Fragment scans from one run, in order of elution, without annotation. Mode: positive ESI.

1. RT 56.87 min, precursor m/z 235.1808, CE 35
86.029 <100>
87.165 <5>

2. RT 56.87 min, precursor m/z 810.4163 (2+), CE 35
308.107 <3>
456.183 <2>
538.306 <3>
665.832 <6>
666.450 <6>
667.258 <2>
679.741 <22>
680.480 <27>
681.420 <4>
722.646 <12>
723.578 <3>
727.752 <5>
736.536 <100>
737.489 <19>
787.754 <6>
788.420 <8>
793.387 <7>
801.414 <4>
802.029 <11>
994.404 <4>
995.386 <3>
1065.368 <7>
1066.370 <5>
1164.461 <17>
1165.486 <10>
1166.486 <5>
1221.451 <6>
1222.537 <6>

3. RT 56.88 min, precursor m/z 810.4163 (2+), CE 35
308.250 <2>
439.201 <2>
538.299 <2>
666.189 <14>
666.935 <5>
671.666 <2>
680.168 <53>
681.015 <14>
722.751 <13>
723.537 <3>
727.821 <2>
736.670 <100>
737.574 <27>
788.130 <11>
788.851 <9>
793.633 <4>
801.743 <21>
802.456 <41>
994.361 <3>
995.384 <4>
1065.357 <7>
1066.379 <6>
1164.397 <13>
1165.474 <18>
1166.557 <5>
1221.439 <5>
1222.491 <9>
1223.558 <4>

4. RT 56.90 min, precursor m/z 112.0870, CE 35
71.028 <100>
84.933 <3>
95.100 <4>

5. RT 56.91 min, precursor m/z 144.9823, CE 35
84.960 <4>
98.070 <2>
99.958 <38>
101.003 <3>
101.998 <11>
103.908 <100>
104.849 <2>
114.904 <5>
115.949 <4>
116.992 <2>
118.040 <1>
121.117 <2>
126.071 <1>
127.035 <2>
128.080 <3>
132.119 <2>
134.984 <2>

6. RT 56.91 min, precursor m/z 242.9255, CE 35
91.025 <3>
106.919 <34>
144.971 <3>
158.993 <6>
160.074 <7>
161.059 <4>
162.133 <3>
175.005 <100>
175.992 <4>
182.967 <4>
187.879 <2>
195.965 <3>
197.791 <14>
198.882 <4>
200.006 <9>
200.975 <69>
201.971 <14>
202.976 <13>
215.248 <2>
215.917 <3>
221.272 <20>
222.152 <15>
222.871 <7>
223.794 <3>
224.996 <3>
232.290 <2>
233.219 <2>
234.229 <2>

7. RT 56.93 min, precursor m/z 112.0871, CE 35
66.044 <7>
69.069 <17>
84.120 <7>
85.009 <16>
88.000 <100>
95.025 <46>
96.057 <24>
97.020 <38>

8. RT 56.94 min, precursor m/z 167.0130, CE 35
125.921 <100>
145.177 <1>
154.966 <2>

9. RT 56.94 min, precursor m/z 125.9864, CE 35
85.067 <100>
97.943 <1>

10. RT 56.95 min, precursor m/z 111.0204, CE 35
68.990 <4>
82.041 <2>
84.992 <1>
95.081 <2>
98.083 <100>
101.077 <11>
103.855 <2>

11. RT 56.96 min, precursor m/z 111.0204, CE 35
66.022 <20>
71.009 <100>
79.047 <10>
82.049 <12>
102.026 <5>

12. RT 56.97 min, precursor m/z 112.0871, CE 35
68.075 <12>
70.054 <34>
71.937 <7>
77.021 <12>
87.980 <100>
103.003 <39>

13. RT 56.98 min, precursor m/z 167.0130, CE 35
116.108 <3>
124.134 <2>
125.927 <100>
145.156 <3>
149.067 <1>
154.981 <1>

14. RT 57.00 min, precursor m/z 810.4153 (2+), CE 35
308.134 <3>
456.210 <3>
666.111 <10>
666.958 <3>
679.975 <44>
680.968 <10>
722.634 <12>
723.600 <3>
728.064 <4>
736.548 <100>
737.525 <21>
787.809 <11>
788.582 <10>
793.120 <5>
794.119 <4>
801.683 <14>
802.455 <2>
994.438 <4>
995.481 <2>
1065.374 <8>
1066.429 <4>
1067.500 <2>
1164.402 <18>
1165.478 <11>
1166.422 <3>
1221.386 <7>
1222.456 <6>
1223.447 <2>

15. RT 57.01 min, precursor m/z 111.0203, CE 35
69.103 <73>
82.054 <41>
82.947 <47>
85.037 <20>
86.057 <11>
93.001 <9>
94.003 <3>
95.112 <13>
101.045 <57>
102.075 <32>
102.927 <8>
107.942 <100>

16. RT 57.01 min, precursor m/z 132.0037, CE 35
75.038 <2>
86.078 <8>
87.986 <100>
88.952 <6>
90.931 <3>
101.061 <1>
103.049 <1>
103.985 <20>
105.066 <1>
108.037 <2>
110.078 <41>
111.043 <61>
114.112 <2>
114.995 <2>
118.928 <12>

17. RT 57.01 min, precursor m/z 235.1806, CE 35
86.076 <100>
87.089 <56>
150.927 <1>
166.169 <6>
176.096 <1>
194.899 <6>
217.999 <3>

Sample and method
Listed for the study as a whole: Jatropha curcas, blank sample
Instrument: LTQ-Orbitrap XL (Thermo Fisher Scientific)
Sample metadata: isolate: KDRI2022_SE15_JC0003; dev stage: stage 3; organism: Jatropha curcas
Project: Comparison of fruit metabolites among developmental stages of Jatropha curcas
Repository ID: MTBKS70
